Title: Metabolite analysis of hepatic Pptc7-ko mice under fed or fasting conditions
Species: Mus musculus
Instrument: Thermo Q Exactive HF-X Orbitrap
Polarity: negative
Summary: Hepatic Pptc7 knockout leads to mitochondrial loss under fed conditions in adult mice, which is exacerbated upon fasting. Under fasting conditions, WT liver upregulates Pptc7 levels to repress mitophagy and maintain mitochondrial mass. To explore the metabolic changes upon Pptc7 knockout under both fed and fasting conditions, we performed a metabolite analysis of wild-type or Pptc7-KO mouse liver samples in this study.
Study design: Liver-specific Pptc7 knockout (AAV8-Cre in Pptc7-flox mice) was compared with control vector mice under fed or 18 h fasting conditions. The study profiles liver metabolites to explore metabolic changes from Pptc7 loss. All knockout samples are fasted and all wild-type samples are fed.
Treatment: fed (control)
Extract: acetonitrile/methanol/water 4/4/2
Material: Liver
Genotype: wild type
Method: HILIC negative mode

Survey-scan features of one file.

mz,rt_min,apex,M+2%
922.579,7.39,1.3e6,21
106.980,7.39,1.2e6,-
843.549,7.39,7.6e5,23
327.233,7.39,7.3e5,-
174.001,7.39,6.5e5,-
209.968,7.40,3.7e6,-
125.990,7.40,8.6e5,-
114.935,7.40,7.8e5,-
842.589,7.41,5.4e6,-
768.552,7.41,6.9e5,-
844.606,7.42,4.9e6,16
79.956,7.42,2.6e6,-
229.044,7.42,2.5e6,-
137.986,7.42,8.4e5,-
814.561,7.43,4.8e6,-
898.579,7.43,1.8e6,29
190.035,7.43,1.5e6,-
128.034,7.43,1.3e6,-
127.001,7.43,1.1e6,-
452.278,7.43,1.1e6,-
318.083,7.43,8.5e5,-
125.080,7.43,8.5e5,-
740.524,7.43,6.1e5,-
742.539,7.44,4.9e6,25
129.018,7.44,2.1e6,-
102.019,7.44,1.8e6,-
99.008,7.44,1.7e6,-
819.549,7.44,1.4e6,-
799.561,7.44,1.2e6,-
74.024,7.44,1.0e6,-
325.107,7.46,7.3e5,-
790.561,7.47,1.2e6,-
788.545,7.47,6.0e5,-
792.576,7.48,1.5e6,-
91.029,7.48,1.4e6,-
217.035,7.48,1.3e6,-
68.013,7.49,1.4e6,-
253.217,7.49,9.3e5,-
123.901,7.50,2.7e6,-
114.935,7.50,9.0e5,-
